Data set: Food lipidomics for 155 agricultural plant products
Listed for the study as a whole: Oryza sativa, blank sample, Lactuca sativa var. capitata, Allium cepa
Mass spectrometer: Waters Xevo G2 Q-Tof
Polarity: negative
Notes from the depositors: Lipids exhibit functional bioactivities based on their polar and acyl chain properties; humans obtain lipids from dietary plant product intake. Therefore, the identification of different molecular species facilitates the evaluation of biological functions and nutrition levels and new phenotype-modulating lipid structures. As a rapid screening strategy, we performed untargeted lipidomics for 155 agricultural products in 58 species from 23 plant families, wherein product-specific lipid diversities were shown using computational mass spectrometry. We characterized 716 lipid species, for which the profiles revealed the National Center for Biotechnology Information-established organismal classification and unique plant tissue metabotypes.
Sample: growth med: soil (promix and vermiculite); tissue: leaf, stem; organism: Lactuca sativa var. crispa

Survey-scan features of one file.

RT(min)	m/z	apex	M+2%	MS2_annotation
0.37	176.844	1.2e3	-
0.40	182.923	1.1e3	-
0.41	132.869	8.0e2	-
0.41	134.865	7.6e2	-
0.41	180.923	1.4e3	-
0.41	206.972	8.3e2	-
0.42	132.866	7.6e2	-
0.45	213.150	4.6e3	-
0.49	176.844	1.2e3	-
0.62	178.843	1.4e3	-
0.68	219.845	8.1e2	-
0.76	219.846	8.2e2	-
0.90	176.843	1.2e3	-
0.96	178.842	1.6e3	-
1.10	219.847	1.1e3	-
1.15	178.842	1.8e3	-
1.23	219.844	1.2e3	-
1.25	721.370	1.5e3	-
1.26	675.364	8.4e2	-
1.27	178.844	1.1e3	-
1.36	109.042	7.4e2	-
1.47	219.847	9.9e2	-
1.49	549.287	1.6e3	-
1.54	176.842	1.1e3	-
1.54	180.839	7.5e2	-
1.55	221.842	7.9e2	-
1.57	513.307	2.3e3	-
1.57	550.290	8.5e2	-
1.58	559.313	7.7e3	-
1.59	576.304	1.2e3	-
1.59	551.281	1.0e3	-
1.60	549.285	2.8e3	-
1.60	180.842	9.6e2	-
1.64	549.277	8.5e2	-
1.69	564.329	9.0e2	-
1.73	476.279	1.4e3	-
1.76	271.192	7.5e3	-
1.78	199.170	8.0e2	-
1.80	485.283	1.4e4	5
1.84	176.844	1.0e3	-
1.85	219.848	1.1e3	-
1.87	219.846	7.6e2	-
1.89	561.329	1.1e3	-
1.92	540.331	9.9e2	-
1.92	452.278	1.5e3	-
2.00	100.933	1.0e3	-
2.00	180.840	8.1e2	-
2.04	285.208	1.3e3	-
2.04	658.410	9.7e2	-
2.06	176.845	8.9e2	-
2.09	219.846	8.7e2	-
2.11	768.446	9.5e2	-
2.14	176.842	9.5e2	-
2.16	493.294	6.1e3	7
2.18	610.374	7.7e3	-
2.18	550.349	7.5e2	-
2.26	219.845	7.8e2	-
2.27	176.844	1.0e3	-
2.28	661.427	8.5e2	-
2.29	660.423	1.7e3	-
2.30	299.222	8.1e2	-
2.33	770.454	2.6e3	16
2.33	753.444	2.3e3	-
2.33	743.415	8.9e2	-
2.34	754.445	1.0e3	-
2.36	676.419	9.8e2	-
2.38	277.217	3.4e3	-
2.38	658.409	1.6e3	-
2.41	219.845	7.9e2	-
2.42	782.462	1.5e3	18
2.42	645.418	3.6e3	16
2.43	180.842	1.0e3	-
2.44	635.385	8.1e2	-
2.46	636.425	2.7e3	-
2.46	180.840	8.4e2	-
2.47	100.934	1.0e3	-
2.50	746.462	2.1e3	12
2.54	652.417	1.6e3	-
2.56	646.417	7.8e2	-
2.56	750.461	7.8e2	-
2.56	635.405	1.2e3	-
2.58	634.411	2.7e3	-
2.60	872.531	7.9e2	-
2.61	427.308	9.8e2	-
2.63	785.476	1.8e3	12
2.63	784.477	3.7e3	17
2.67	279.233	4.6e3	-
2.68	176.844	1.2e3	-
2.69	997.574	1.0e3	-
2.69	1013.569	8.7e2	-
2.70	967.567	1.3e3	-
2.71	100.934	1.1e3	-
2.74	695.460	9.6e2	-
2.80	760.477	4.1e3	12
2.80	798.494	1.1e3	-
2.82	176.847	8.5e2	-
2.84	158.974	7.5e2	-
2.85	197.807	7.7e2	-
2.87	176.843	7.7e2	-
2.87	178.841	1.4e3	-
2.88	255.234	1.7e3	-
2.89	997.571	9.4e2	21
2.89	158.976	7.9e2	-
2.89	176.845	7.8e2	-
2.90	857.535	1.2e3	-
2.90	856.536	2.3e3	-
2.95	852.514	2.5e3	20
2.95	851.514	2.4e3	-
2.95	805.509	1.6e3	-
2.95	843.500	7.9e2	-
2.95	835.520	3.9e3	19
2.95	825.491	1.6e3	44
2.95	774.491	1.3e3	-
2.95	842.491	7.9e2	-
2.95	787.499	7.8e2	-
2.95	840.545	9.9e2	-
2.95	833.504	9.4e2	-
2.96	789.516	1.1e3	-
2.97	787.509	8.5e2	-
2.98	178.842	1.5e3	-
3.00	695.461	7.9e2	-
3.01	176.843	8.3e2	-
3.04	671.465	9.9e2	-
3.05	823.466	8.5e2	-
3.07	860.557	1.0e3	-
3.07	946.595	9.1e2	-
3.08	858.551	5.2e3	-
3.08	176.847	8.2e2	-
3.09	859.553	3.2e3	-
3.10	842.557	2.1e3	-
3.12	816.539	8.3e2	-
3.13	695.467	8.8e2	-
3.13	835.529	2.0e3	-
3.14	834.541	1.5e3	-
3.14	734.478	9.6e2	-
3.15	609.393	1.7e3	49
3.16	619.423	9.2e3	10
3.17	822.533	9.1e2	-
3.19	935.445	1.5e3	-
3.19	837.787	9.8e2	-
3.20	837.482	1.2e5	20
3.20	937.426	9.4e2	-
3.22	787.468	1.6e3	-
3.22	788.481	8.3e2	-
3.23	834.549	2.8e3	-
3.23	178.844	1.3e3	-
3.24	818.554	1.1e3	19
3.26	607.421	9.2e3	-
3.26	953.541	9.8e2	-
3.29	619.422	1.7e4	11
3.29	813.483	9.7e3	18
3.29	609.392	2.7e3	32
3.30	736.493	4.1e3	-
3.33	765.470	3.0e3	-
3.34	633.439	1.4e3	-
3.34	715.455	1.3e3	-
3.34	824.545	2.2e3	12
3.34	283.265	1.2e3	-
3.34	176.844	1.0e3	-
3.37	839.499	6.9e4	19
3.37	801.485	1.7e3	37
3.37	937.466	1.2e3	-
3.37	967.561	1.1e3	29
3.40	621.438	2.2e4	10
3.40	855.504	6.4e3	15	PI 36:5, C45H77O13P [M-H]-
3.40	611.409	2.0e3	46
3.40	789.484	9.1e2	-
3.43	955.565	2.0e3	-
3.45	715.457	9.0e2	-
3.46	738.509	8.9e3	-	C41H74NO8P [M-H]-
3.46	866.521	1.4e3	-
3.46	178.842	1.3e3	-
3.48	705.451	9.9e3	10	*OCC(COP(=O)(O)OC)O* with * = 2 chains, 36:6 in total, C40H67O8P [M-H]-
3.48	767.488	1.6e3	-
3.50	815.499	1.2e5	21
3.50	998.571	2.1e3	-
3.50	971.550	1.1e3	-
3.53	981.580	1.7e5	22
3.53	937.579	3.5e3	-
3.53	996.596	2.8e3	-
3.56	741.472	5.5e4	-
3.56	842.519	7.2e3	-
3.56	831.503	4.3e3	21
3.60	355.322	3.1e3	-
3.60	791.495	2.7e3	-
3.62	743.487	6.8e4	-	C40H72O10P-
3.62	822.529	2.0e4	-	PC 36:6, C44H76NO8P [M+HCOO]-
3.62	1487.978	1.0e4	36
3.62	734.474	8.5e3	-	PE 36:6, C41H70NO8P [M-H]-
3.62	717.475	2.1e3	-
3.62	746.497	1.9e3	-
3.62	844.416	1.1e3	-
3.65	707.466	3.0e4	10	C40H68O8P-
3.65	776.552	1.6e4	-
3.65	778.559	1.9e3	-
3.65	693.467	8.0e2	-
3.68	818.517	1.9e4	13
3.68	1551.069	2.1e3	-
3.68	1451.957	2.0e3	-
3.71	983.597	2.3e4	22
3.71	681.451	4.8e3	-
3.71	1425.955	1.1e3	-
3.71	798.533	7.7e2	-
3.75	1519.010	5.0e3	-
3.78	821.532	8.8e4	-
3.78	824.546	1.7e4	-	PC 36:5, C44H78NO8P [M+HCOO]-
3.78	773.521	1.0e4	-
3.78	277.217	3.7e3	-
3.78	1599.069	2.5e3	-
3.78	811.506	1.0e3	-
3.82	745.503	3.7e4	-	PG 34:2, C40H75O10P [M-H]-
3.82	683.467	2.1e4	-	*OCC(COP(=O)(O)OC)O* with * = 2 chains, 34:3 in total, C38H69O8P [M-H]-
3.82	736.495	1.5e4	-	PE 36:5, C41H72NO8P [M-H]-
3.82	843.533	5.3e3	-
3.82	1522.034	4.3e3	-
3.82	1492.013	2.9e3	-
3.82	1457.996	2.8e3	-
3.82	794.520	2.0e3	-
3.82	1512.014	1.5e3	-
3.82	1460.003	1.0e3	-
3.85	959.595	6.8e4	18
3.85	709.483	1.9e4	-	*OCC(COP(=O)(O)OC)O* with * = 2 chains, 36:4 in total, C40H71O8P [M-H]-
3.85	719.487	1.0e4	-
3.85	913.590	6.4e3	-
3.85	1429.976	2.0e3	-
3.85	1456.002	1.2e3	-
3.85	1494.037	7.7e2	-
3.89	760.558	3.0e4	-	C41H78NO11-
3.89	795.527	9.0e3	-
3.89	1461.055	4.0e3	-
3.89	762.562	3.6e3	-
3.89	812.521	1.1e3	-
3.92	985.613	1.4e4	25
3.92	750.534	1.3e3	-
3.92	836.535	8.8e2	-
3.95	800.545	4.0e4	14	PC 34:3, C42H78NO8P [M+HCOO]-
3.95	721.504	2.0e4	13	PG 32:0, C38H75O10P [M-H]-
3.95	852.576	1.2e3	-
3.95	814.563	7.6e2	-
3.98	826.559	2.9e4	13
3.98	712.492	2.0e4	-	PE 34:3, C39H72NO8P [M-H]-
3.98	383.353	6.9e3	-
3.98	845.541	2.7e3	-
3.98	1462.026	2.4e3	-
3.98	788.541	9.2e2	50
4.01	685.482	3.3e4	-	C38H70O8P-
4.01	738.509	2.6e4	17	PE 36:4, C41H74NO8P [M-H]-
4.01	747.519	1.6e4	-	PG 34:1, C40H77O10P [M-H]-
4.01	1524.064	1.5e3	-
4.01	767.538	8.0e2	-
4.05	862.550	1.6e3	-
4.05	1434.004	9.5e2	-
4.08	961.612	3.5e4	19
4.08	915.606	3.9e3	-
4.08	951.584	1.5e3	-
4.08	776.541	1.4e3	-
4.08	975.619	9.7e2	-
4.10	711.501	3.6e3	-
4.10	847.560	1.7e3	-
4.10	978.601	1.2e3	-
4.13	988.632	3.3e3	-
4.13	711.496	3.0e3	-
4.14	773.536	1.5e3	-
4.15	802.562	4.9e4	13
4.15	797.544	1.0e4	11
4.15	742.539	1.8e3	-
4.15	1560.121	1.6e3	-
4.15	816.574	8.8e2	-
4.17	339.325	8.5e2	-
4.19	714.509	4.9e4	12	PE 34:2, C39H74NO8P [M-H]-
4.19	1472.068	2.2e3	-
4.19	814.541	1.3e3	-
4.19	1467.069	8.0e2	-
4.21	823.558	2.0e4	14
4.21	987.627	6.4e3	-
4.21	1493.068	3.7e3	52
4.21	989.637	1.7e3	-
4.21	1431.029	1.6e3	-
4.21	815.528	1.1e3	-
4.28	740.524	4.3e3	-
4.31	963.627	4.4e3	24
4.31	687.498	3.4e3	11
4.31	953.603	1.6e3	-
4.31	841.551	9.0e2	-
4.31	866.570	8.8e2	-
4.31	983.510	7.9e2	-
4.32	749.532	7.2e3	10	PG 34:0, C40H79O10P [M-H]-
4.32	967.515	1.0e3	-
4.34	828.576	8.9e3	16
4.34	178.842	2.9e3	-
4.34	176.844	2.0e3	-
4.34	180.840	1.5e3	-
4.34	100.934	8.1e2	-
4.36	713.514	4.6e3	-
4.36	766.539	2.0e3	-
4.36	158.977	8.8e2	-
4.37	789.531	2.7e3	-
4.37	816.554	2.6e3	-
4.38	799.557	1.1e4	18
4.38	791.528	1.5e3	-
4.38	854.587	1.0e3	-
4.39	800.556	6.4e3	-
4.39	411.382	8.2e2	-
4.42	989.644	7.4e3	18
4.44	1067.498	2.0e3	-
4.46	951.512	3.2e5	43
4.46	825.571	3.2e3	-
4.46	1001.537	1.0e3	-
4.48	965.530	8.2e3	46
4.48	968.511	4.1e3	-
4.48	995.530	1.5e3	-
4.48	716.524	1.3e3	-
4.48	1095.391	1.0e3	-
4.48	1002.529	7.7e2	-
4.50	941.489	1.7e3	100
4.50	1004.508	1.2e3	-
4.50	989.547	1.2e3	-
4.52	1065.490	3.4e3	-
4.53	990.531	2.2e3	-
4.54	804.574	5.5e3	14
4.56	815.548	8.5e2	-
4.56	946.670	8.0e2	-
4.57	1011.537	4.4e3	48
4.57	827.567	9.3e2	-
4.57	475.378	7.6e2	-
4.60	742.539	6.9e3	-
4.62	820.552	8.8e2	-
4.63	830.591	1.2e4	17	PC 36:2, C44H84NO8P [M+HCOO]-
4.64	768.556	1.6e3	-
4.67	367.357	5.4e3	-
4.67	801.572	1.7e3	-
4.71	802.571	1.6e3	-
4.71	100.933	9.5e2	-
4.73	951.514	3.0e4	40
4.73	968.503	1.4e3	-
4.73	1003.471	1.2e3	-
4.73	941.483	8.6e2	-
4.73	965.523	7.5e2	-
4.74	1065.490	1.2e3	44
4.74	989.535	8.3e2	-
4.74	784.540	7.8e2	-
4.77	769.567	8.8e2	-
4.79	741.547	1.3e3	-
4.80	860.647	1.5e4	17	C47H90NO12-
4.80	814.642	8.5e3	16
4.80	913.615	1.0e3	-
4.82	974.625	2.7e3	33
4.82	827.586	1.7e3	-
4.82	794.578	8.5e2	-
4.82	898.669	8.0e2	-
4.83	850.620	6.6e3	47	C46H89ClNO10-
4.83	877.636	5.9e3	30
4.83	840.658	1.8e3	-
4.83	100.933	7.6e2	-
4.85	886.666	3.7e3	21
4.85	903.651	2.0e3	-
4.85	998.526	8.6e2	-
4.85	900.670	7.9e2	-
4.85	899.661	7.9e2	-
4.86	876.634	2.8e3	-
4.86	1017.678	1.0e3	-
4.87	178.843	2.8e3	-
4.87	176.843	1.5e3	-
4.87	180.840	1.4e3	-
4.87	741.540	8.0e2	-
4.87	1018.674	8.8e2	-
4.88	882.601	9.4e2	-
4.89	840.578	1.2e3	-
4.89	856.612	1.0e3	-
4.89	109.041	9.3e2	-
4.91	450.351	1.1e3	-
4.91	693.451	9.3e2	-
4.92	997.523	1.2e3	-
4.92	841.583	7.7e2	-
4.92	844.644	8.9e2	-
4.93	935.520	3.8e3	-
4.93	856.614	7.9e2	-
4.94	814.563	1.1e3	-
4.95	912.671	9.4e2	-
4.95	834.624	1.0e3	-
4.95	671.467	1.1e3	-
4.97	767.563	1.5e3	-
4.97	814.554	9.5e2	-
4.97	832.607	1.5e3	-
4.98	998.511	1.1e3	36
4.98	531.442	4.5e3	-
4.98	461.400	1.3e3	-
4.98	695.465	1.0e3	-
5.00	830.585	1.2e3	-
5.00	100.931	8.2e2	-
5.02	828.651	1.5e3	-
5.03	874.663	2.8e3	-
5.03	891.659	1.6e3	-
5.04	864.636	2.8e3	-
5.04	828.660	1.4e3	-
5.05	953.531	3.0e3	-
5.05	892.662	8.2e2	-
5.05	866.636	1.6e3	-
5.06	926.626	1.1e3	-
5.06	1043.685	7.7e2	-
